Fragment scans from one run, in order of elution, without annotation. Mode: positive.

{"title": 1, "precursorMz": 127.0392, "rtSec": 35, "m_z": [127.0370, 120.9833, 105.0036, 102.9743, 100.0903, 98.9823, 86.9649, 85.9638, 84.9584, 84.0808], "i": [100, 8, 6, 22, 11, 10, 6, 5, 36, 11]}

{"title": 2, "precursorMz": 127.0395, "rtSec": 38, "m_z": [127.0391, 108.0567, 105.0192, 102.9723, 84.9565], "i": [100, 6, 8, 28, 38]}

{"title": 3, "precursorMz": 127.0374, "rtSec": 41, "m_z": [127.0396, 124.0142, 114.0257, 110.0593, 109.0309, 105.0075, 86.9630, 85.9632, 84.9592, 84.0438], "i": [100, 5, 6, 5, 5, 5, 5, 4, 49, 5]}

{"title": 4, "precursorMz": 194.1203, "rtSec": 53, "m_z": [194.1186, 174.9872, 173.1137, 153.0238, 152.9637, 149.9437, 136.0470, 135.0426, 133.0260, 110.9783, 109.1022, 109.0771, 106.0742, 95.0881], "i": [100, 9, 9, 9, 8, 6, 7, 8, 8, 7, 6, 8, 8, 7]}

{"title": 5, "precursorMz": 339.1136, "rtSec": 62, "m_z": [339.1161, 337.1459, 337.1060, 331.2184, 322.1331, 302.0057, 272.0164, 256.9687, 253.0272, 224.9408, 223.0108, 214.8634, 188.0140, 152.0583], "i": [11, 10, 100, 6, 4, 6, 5, 6, 4, 5, 5, 8, 6, 5]}

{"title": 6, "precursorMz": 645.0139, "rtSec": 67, "m_z": [645.0187, 593.5349, 545.9759, 533.1371, 516.0674, 434.8047, 427.9807, 408.1055, 403.4090, 391.9922, 359.2582, 320.9968, 289.0306, 150.0665], "i": [97, 83, 83, 77, 73, 90, 100, 87, 80, 87, 70, 70, 73, 87]}

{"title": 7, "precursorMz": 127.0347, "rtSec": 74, "m_z": [121.0041, 120.9801, 114.0271, 110.0637, 102.9681, 84.9593, 84.0425], "i": [15, 14, 14, 11, 29, 100, 8]}

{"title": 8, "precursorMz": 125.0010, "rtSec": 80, "m_z": [121.0754, 120.9792, 120.9275, 102.9696, 84.9590], "i": [4, 7, 7, 17, 100]}

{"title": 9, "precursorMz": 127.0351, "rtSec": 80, "m_z": [121.9870, 120.9820, 113.0329, 108.0469, 102.9712, 99.0454, 86.9613, 84.9584], "i": [4, 10, 6, 4, 8, 4, 3, 100]}

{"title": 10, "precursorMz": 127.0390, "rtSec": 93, "m_z": [127.0389, 125.0229, 124.0214, 120.9795, 117.9785, 111.0470, 110.0045, 103.9732, 102.9704, 99.0021, 85.9649, 85.0753, 84.9581, 84.9088], "i": [100, 4, 10, 4, 4, 7, 5, 7, 19, 7, 4, 4, 72, 6]}

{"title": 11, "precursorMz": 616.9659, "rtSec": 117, "m_z": [540.0081, 477.9815, 475.9940, 413.9762, 393.9692, 373.9695, 331.9602, 291.9373, 289.9410, 288.9344, 265.9460, 247.9313, 243.9440, 227.9256], "i": [100, 40, 34, 38, 71, 32, 49, 34, 47, 36, 48, 58, 37, 61]}

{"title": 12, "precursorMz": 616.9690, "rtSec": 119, "m_z": [558.0165, 540.0025, 505.1528, 457.9900, 455.9919, 413.9648, 331.9560, 311.9450, 289.9419, 269.9278, 248.9222, 246.9199, 245.9383, 243.9416], "i": [86, 57, 30, 30, 33, 32, 40, 36, 42, 29, 27, 65, 100, 36]}

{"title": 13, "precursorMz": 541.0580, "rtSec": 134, "m_z": [537.4465, 488.1871, 468.4859, 443.8697, 363.0448, 363.0095, 273.0288, 272.0343, 271.0309, 182.0853, 156.0503, 156.0127, 108.0532, 93.0568], "i": [6, 6, 6, 5, 6, 6, 15, 22, 100, 5, 5, 38, 5, 6]}

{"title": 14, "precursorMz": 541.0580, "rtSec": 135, "m_z": [388.4500, 384.9075, 363.0063, 354.7608, 345.9837, 345.0010, 273.0224, 272.0316, 271.0305, 224.9907, 175.8593, 158.0046, 156.0106, 92.0501], "i": [5, 7, 7, 5, 5, 8, 12, 20, 100, 5, 6, 5, 41, 8]}

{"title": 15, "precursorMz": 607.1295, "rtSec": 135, "m_z": [526.0418, 517.8625, 510.9484, 494.9349, 440.9829, 434.5040, 386.9723, 363.0091, 358.2406, 338.1141, 337.1043, 271.0283, 194.0253, 137.1324], "i": [8, 10, 8, 8, 8, 8, 8, 10, 8, 20, 100, 14, 9, 8]}

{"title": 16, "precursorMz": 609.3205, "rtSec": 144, "m_z": [609.3209, 590.6632, 538.4292, 535.3163, 512.2172, 512.0485, 480.4301, 479.0892, 462.0974, 458.0239, 382.4278, 252.1402, 155.0838, 127.0845], "i": [100, 10, 10, 11, 9, 13, 9, 11, 13, 10, 13, 15, 15, 15]}

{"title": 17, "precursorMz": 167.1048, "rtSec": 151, "m_z": [167.1036, 163.0115, 162.0078, 154.9841, 145.0000, 144.0438, 143.9926, 142.9754, 131.0014, 125.9842, 120.9793, 105.0346, 102.9720, 84.9597], "i": [12, 5, 21, 9, 11, 6, 13, 5, 11, 19, 10, 5, 24, 100]}

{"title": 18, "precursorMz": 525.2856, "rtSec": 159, "m_z": [525.2921, 500.9552, 454.4219, 445.8832, 404.0267, 390.0389, 384.4434, 374.2230, 363.4408, 360.8654, 353.0656, 337.2136, 305.9178, 173.0132], "i": [100, 9, 9, 13, 9, 8, 10, 8, 8, 9, 10, 8, 10, 9]}

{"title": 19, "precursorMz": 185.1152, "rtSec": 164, "m_z": [185.1135, 181.0175, 162.0113, 154.0695, 152.0281, 143.9960, 143.9608, 130.8309, 126.0574, 125.9636, 125.0287, 115.9819, 84.9604, 83.0750], "i": [100, 12, 9, 13, 24, 9, 8, 10, 10, 8, 8, 8, 16, 8]}

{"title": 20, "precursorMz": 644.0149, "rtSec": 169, "m_z": [644.0114, 609.2881, 607.2235, 603.5259, 552.0161, 523.8616, 497.9268, 490.8693, 474.0186, 462.9355, 306.2294, 280.8709, 247.0422, 115.0873], "i": [100, 11, 9, 9, 11, 10, 9, 9, 9, 11, 8, 9, 11, 9]}

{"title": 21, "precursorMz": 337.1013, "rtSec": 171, "m_z": [337.1043, 331.1991, 326.9721, 320.8979, 315.0547, 313.2055, 307.9668, 291.0899, 285.9380, 280.9828, 250.8766, 233.1620, 225.0637, 200.9980], "i": [100, 4, 4, 4, 4, 6, 4, 4, 4, 4, 3, 3, 4, 4]}

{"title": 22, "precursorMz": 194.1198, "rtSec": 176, "m_z": [194.1180, 191.0715, 179.0036, 170.9750, 170.1078, 154.0349, 152.9775, 150.0146, 140.9993, 135.0400, 124.0887, 123.0855], "i": [100, 6, 5, 10, 6, 8, 5, 5, 10, 26, 7, 9]}

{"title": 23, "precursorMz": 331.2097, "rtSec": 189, "m_z": [331.2102, 329.2029, 329.0435, 320.0588, 290.2040, 283.9179, 276.9233, 275.2016, 270.9127, 268.0547, 247.1101, 224.9746, 153.0733, 149.0611], "i": [100, 18, 13, 8, 8, 9, 9, 11, 8, 11, 7, 9, 7, 19]}

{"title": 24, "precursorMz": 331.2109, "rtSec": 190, "m_z": [331.2097, 329.1963, 329.1574, 320.0928, 311.3190, 309.9360, 293.0928, 289.0531, 241.1009, 226.9958, 213.1479, 172.0850, 149.0623, 136.0746], "i": [100, 20, 10, 9, 12, 9, 11, 10, 10, 10, 10, 9, 35, 9]}

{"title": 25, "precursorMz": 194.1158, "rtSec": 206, "m_z": [194.1159, 172.9805, 172.0726, 170.9853, 170.0380, 155.0226, 143.0313, 138.9900, 137.0934, 135.0445, 133.0645, 116.9840, 107.0722, 105.0325], "i": [100, 5, 8, 7, 8, 11, 7, 5, 8, 21, 8, 6, 9, 6]}

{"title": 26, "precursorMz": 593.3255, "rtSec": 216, "m_z": [593.3310, 591.3165, 590.3057, 584.1125, 491.9850, 353.3589, 345.1810, 344.9435, 344.1714, 343.1657, 333.7846, 316.3473, 164.0705, 86.0952], "i": [19, 83, 30, 12, 15, 13, 13, 12, 56, 100, 15, 21, 25, 16]}

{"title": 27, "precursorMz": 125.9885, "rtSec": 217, "m_z": [114.0340, 102.9722, 84.9594, 81.0353], "i": [9, 19, 100, 11]}

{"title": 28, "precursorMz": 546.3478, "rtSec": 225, "m_z": [493.3282, 432.4748, 410.8698, 392.3696, 342.8801, 341.0140, 328.1152, 310.0849, 291.0552, 279.1365, 273.1279, 162.9212, 156.0752, 86.0949], "i": [87, 76, 100, 71, 76, 67, 98, 64, 73, 73, 73, 64, 78, 87]}

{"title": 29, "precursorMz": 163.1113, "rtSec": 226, "m_z": [160.9746, 151.0657, 149.0635, 141.0832, 140.0634, 137.9821, 137.0545, 128.0512, 118.0289, 116.9694, 109.0233, 105.0335, 95.0080, 76.9310], "i": [45, 66, 100, 30, 79, 32, 30, 46, 50, 27, 34, 31, 34, 35]}

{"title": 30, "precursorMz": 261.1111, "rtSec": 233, "m_z": [261.1137, 238.9145, 237.0775, 237.0176, 230.9334, 230.0117, 226.1815, 220.2698, 211.0191, 206.9965, 202.8911, 197.1080, 190.9456, 165.0694], "i": [100, 5, 10, 5, 7, 8, 5, 7, 7, 6, 5, 7, 6, 7]}

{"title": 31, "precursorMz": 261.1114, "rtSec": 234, "m_z": [261.1122, 254.9936, 238.0076, 220.0204, 219.0190, 170.9911, 132.9598, 112.9902, 95.0848], "i": [100, 6, 7, 6, 5, 7, 6, 5, 7]}

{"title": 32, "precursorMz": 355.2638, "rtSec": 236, "m_z": [355.2676, 311.1243, 295.2431, 295.2165, 267.2166, 256.7187, 247.1703, 237.1639, 213.1699, 201.1759, 173.1315, 159.1242, 145.0979, 105.0713], "i": [100, 7, 8, 7, 9, 7, 10, 10, 8, 8, 7, 7, 8, 7]}

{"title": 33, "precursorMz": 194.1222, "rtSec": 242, "m_z": [194.1182, 192.0061, 191.0282, 189.0445, 180.9998, 172.9743, 163.9885, 135.0455, 119.0152, 109.1028], "i": [100, 5, 6, 12, 6, 5, 10, 14, 8, 9]}

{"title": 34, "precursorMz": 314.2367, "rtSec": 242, "m_z": [314.2321, 303.9341, 296.1234, 278.9265, 269.0033, 266.1422, 250.9451, 248.0199, 221.9266, 190.9964, 149.0921, 149.0594, 111.0473, 85.0274], "i": [75, 15, 18, 10, 12, 11, 9, 9, 10, 9, 10, 100, 13, 41]}

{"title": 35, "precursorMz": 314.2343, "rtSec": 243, "m_z": [314.2374, 298.0376, 292.8703, 266.9584, 248.8972, 195.1222, 162.1138, 149.9899, 149.0596, 144.1002, 139.1114, 97.0572, 95.0491, 85.0285], "i": [73, 12, 10, 9, 9, 11, 9, 10, 100, 10, 9, 9, 9, 35]}

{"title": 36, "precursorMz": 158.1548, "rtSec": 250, "m_z": [158.1567, 155.9178, 151.9756, 146.9356, 133.9702, 131.9674, 117.9566, 114.9755, 112.9945, 106.9945, 102.0913, 78.9969], "i": [100, 6, 6, 8, 8, 6, 5, 7, 10, 9, 25, 10]}

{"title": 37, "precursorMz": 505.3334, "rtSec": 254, "m_z": [505.3368, 503.1670, 494.0810, 492.2239, 457.0016, 453.9385, 441.9072, 436.8776, 435.2179, 427.0705, 396.9545, 340.1279, 207.0263, 101.0609], "i": [100, 7, 6, 6, 6, 6, 7, 8, 8, 6, 7, 8, 6, 8]}

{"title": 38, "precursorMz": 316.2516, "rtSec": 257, "m_z": [310.8603, 308.9042, 302.9856, 290.9362, 290.8797, 272.0868, 268.1006, 252.0910, 246.1378, 245.0829, 239.0365, 161.0641, 149.0610, 85.0284], "i": [6, 8, 7, 6, 7, 7, 5, 5, 6, 6, 6, 5, 100, 26]}

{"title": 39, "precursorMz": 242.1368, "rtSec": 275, "m_z": [242.1356, 233.1330, 224.1258, 215.1207, 213.1597, 206.1219, 197.0770, 185.1016, 178.0922, 170.0826, 169.1658, 169.0647, 142.0813, 119.0819], "i": [100, 55, 64, 17, 15, 22, 11, 11, 11, 28, 11, 20, 12, 12]}

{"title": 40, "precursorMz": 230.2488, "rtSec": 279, "m_z": [230.2504, 212.2371, 194.1012, 193.1344, 178.9374, 175.0158, 166.0978, 162.0060, 151.1313], "i": [100, 6, 9, 14, 6, 7, 9, 6, 9]}

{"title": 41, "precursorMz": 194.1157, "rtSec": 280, "m_z": [194.1163, 189.0046, 186.9574, 180.9712, 174.0971, 173.0624, 171.9845, 161.0414, 135.0431, 131.9730, 128.1217, 114.9178], "i": [100, 9, 11, 5, 6, 10, 8, 13, 42, 8, 9, 6]}

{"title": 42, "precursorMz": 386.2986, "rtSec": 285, "m_z": [384.2901, 377.1309, 366.9760, 326.0275, 303.0230, 288.0119, 259.1942, 248.9352, 183.1744, 165.1666, 144.1044, 103.0408, 95.0862, 81.0678], "i": [81, 76, 76, 81, 83, 76, 74, 74, 100, 90, 74, 83, 83, 71]}

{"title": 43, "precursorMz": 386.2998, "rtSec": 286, "m_z": [356.7096, 348.1150, 340.2947, 331.2131, 314.1086, 274.9308, 192.1039, 188.9215, 183.1807, 165.1653, 165.0094, 158.0407, 145.0349, 83.0841], "i": [89, 59, 100, 76, 57, 57, 65, 63, 83, 98, 65, 61, 54, 61]}

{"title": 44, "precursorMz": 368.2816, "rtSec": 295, "m_z": [368.2845, 366.1431, 330.6659, 315.6974, 313.1051, 306.9079, 296.9951, 279.0271, 225.0305, 183.1295, 162.9222, 136.0083, 133.1039, 85.0319], "i": [100, 15, 10, 11, 12, 9, 13, 11, 9, 11, 9, 9, 8, 10]}

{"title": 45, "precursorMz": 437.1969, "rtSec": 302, "m_z": [437.1939, 403.0415, 399.0650, 379.6897, 374.0442, 371.9766, 366.9429, 358.0804, 342.2670, 335.9864, 299.2660, 298.9160, 179.9828, 140.0696], "i": [100, 5, 5, 5, 6, 6, 6, 5, 8, 7, 5, 5, 5, 5]}

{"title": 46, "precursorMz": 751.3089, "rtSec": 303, "m_z": [724.0312, 722.0153, 606.0398, 564.7925, 561.3899, 455.1734, 451.9603, 438.1956, 437.1942, 406.1210, 324.1148, 252.1138, 170.9023, 161.1032], "i": [9, 9, 8, 11, 10, 8, 8, 26, 100, 8, 10, 8, 8, 9]}

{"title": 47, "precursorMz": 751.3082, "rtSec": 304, "m_z": [679.5057, 669.4941, 664.8323, 654.0163, 490.5309, 438.2003, 437.1953, 437.1577, 437.0700, 385.2518, 332.8253, 281.9604, 256.9247, 176.0324], "i": [8, 7, 7, 8, 7, 28, 100, 12, 7, 6, 6, 6, 7, 6]}

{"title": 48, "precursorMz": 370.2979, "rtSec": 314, "m_z": [370.2994, 368.2840, 333.8981, 331.9064, 321.0097, 268.2589, 262.1941, 234.9356, 226.9580, 177.1661, 141.1249, 124.1226, 90.0484, 85.0289], "i": [100, 15, 8, 8, 7, 12, 8, 10, 9, 9, 8, 8, 7, 11]}

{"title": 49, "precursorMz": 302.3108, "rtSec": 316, "m_z": [302.3089, 284.2221, 284.1485, 261.8776, 247.0987, 237.0291, 236.9803, 234.1446, 190.9655, 185.0299, 153.0945, 149.1233, 149.0551, 88.0759], "i": [100, 7, 7, 6, 7, 6, 6, 6, 7, 9, 7, 6, 6, 11]}

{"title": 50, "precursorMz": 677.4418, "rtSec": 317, "m_z": [677.4508, 588.7767, 586.8237, 564.4906, 529.2192, 526.7309, 509.2028, 399.0853, 381.2569, 190.0414, 177.1098, 160.0034, 154.9436, 132.1010], "i": [100, 7, 8, 7, 10, 8, 9, 8, 9, 9, 10, 7, 7, 9]}

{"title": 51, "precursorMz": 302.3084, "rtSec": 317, "m_z": [302.3054, 300.3008, 298.0901, 284.2964, 273.9291, 262.1279, 261.9603, 227.1523, 192.9048, 188.0567, 142.9984, 136.0605, 133.1064, 88.0409], "i": [100, 10, 11, 10, 8, 8, 7, 9, 7, 8, 7, 8, 13, 8]}

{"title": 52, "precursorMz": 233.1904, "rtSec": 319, "m_z": [233.1937, 226.0923, 217.1544, 211.9358, 198.0034, 197.0150, 174.1190, 167.1188, 165.0640, 159.0079, 150.9370], "i": [100, 6, 11, 8, 7, 9, 8, 5, 4, 6, 6]}

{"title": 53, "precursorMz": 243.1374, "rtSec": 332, "m_z": [243.1364, 238.0866, 233.1049, 232.0605, 219.9351, 217.9729, 191.8755, 183.1182, 179.0845, 155.9788, 114.0638, 102.9709, 84.9590], "i": [100, 8, 8, 8, 9, 8, 5, 6, 7, 6, 8, 6, 6]}

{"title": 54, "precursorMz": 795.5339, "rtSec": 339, "m_z": [795.5435, 712.6939, 653.7178, 640.3101, 623.0482, 581.9370, 580.1072, 489.5648, 280.2138, 254.9291, 252.0593, 196.9596, 190.7814, 185.0785], "i": [100, 9, 9, 10, 10, 10, 12, 13, 11, 9, 15, 11, 11, 11]}

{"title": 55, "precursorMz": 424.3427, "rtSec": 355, "m_z": [424.3484, 422.2579, 401.9894, 377.1313, 365.2858, 337.2086, 331.2126, 320.8770, 294.9768, 259.1255, 198.9612, 123.1174, 117.0905, 85.0306], "i": [100, 18, 9, 10, 10, 11, 9, 9, 11, 10, 9, 10, 10, 17]}

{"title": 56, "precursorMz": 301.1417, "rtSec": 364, "m_z": [301.1432, 299.1566, 282.2792, 263.2383, 256.9298, 251.1309, 251.0031, 245.0882, 230.8705, 223.0950, 184.0714, 164.0223, 113.0478, 95.0766], "i": [100, 7, 6, 5, 10, 9, 6, 8, 9, 12, 10, 8, 6, 6]}

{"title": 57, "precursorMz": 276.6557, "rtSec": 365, "m_z": [272.0873, 272.0544, 253.8928, 249.1457, 247.9962, 241.1930, 217.0787, 205.0901, 167.0407, 151.1163, 149.0239, 80.9473], "i": [5, 6, 4, 6, 5, 6, 5, 11, 7, 9, 100, 12]}

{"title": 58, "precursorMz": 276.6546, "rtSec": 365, "m_z": [268.1582, 239.2397, 234.9891, 232.9741, 221.1230, 212.8779, 184.0722, 167.0451, 163.0153, 149.0232, 133.0078, 109.1068, 99.9895, 86.0957], "i": [6, 4, 5, 5, 8, 6, 17, 7, 6, 100, 6, 8, 5, 5]}

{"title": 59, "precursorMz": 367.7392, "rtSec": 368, "m_z": [366.1408, 297.1686, 293.1538, 286.1664, 277.1582, 276.1574, 275.1566, 268.1494, 257.1480, 216.9790, 208.0079, 198.9790, 184.0748, 180.9613], "i": [25, 18, 18, 24, 100, 20, 88, 33, 18, 20, 19, 17, 31, 28]}

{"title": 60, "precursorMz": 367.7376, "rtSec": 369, "m_z": [359.0947, 327.6822, 323.0999, 321.1628, 301.8804, 296.0484, 281.3533, 278.0847, 277.1500, 277.1044, 275.1524, 184.0806, 172.0243, 101.0997], "i": [41, 49, 46, 53, 50, 68, 49, 41, 78, 59, 100, 54, 44, 54]}

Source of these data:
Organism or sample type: Homo sapiens
Acquired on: impact
Study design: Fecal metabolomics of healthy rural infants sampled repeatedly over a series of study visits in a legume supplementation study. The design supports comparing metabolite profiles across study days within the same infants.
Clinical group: healthy
Material: feces
Method: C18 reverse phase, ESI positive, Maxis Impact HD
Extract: ethanol-water (9:1)
Time: day 12
Dataset: Malawi Legume Study
Tags: Stool, metabolomics
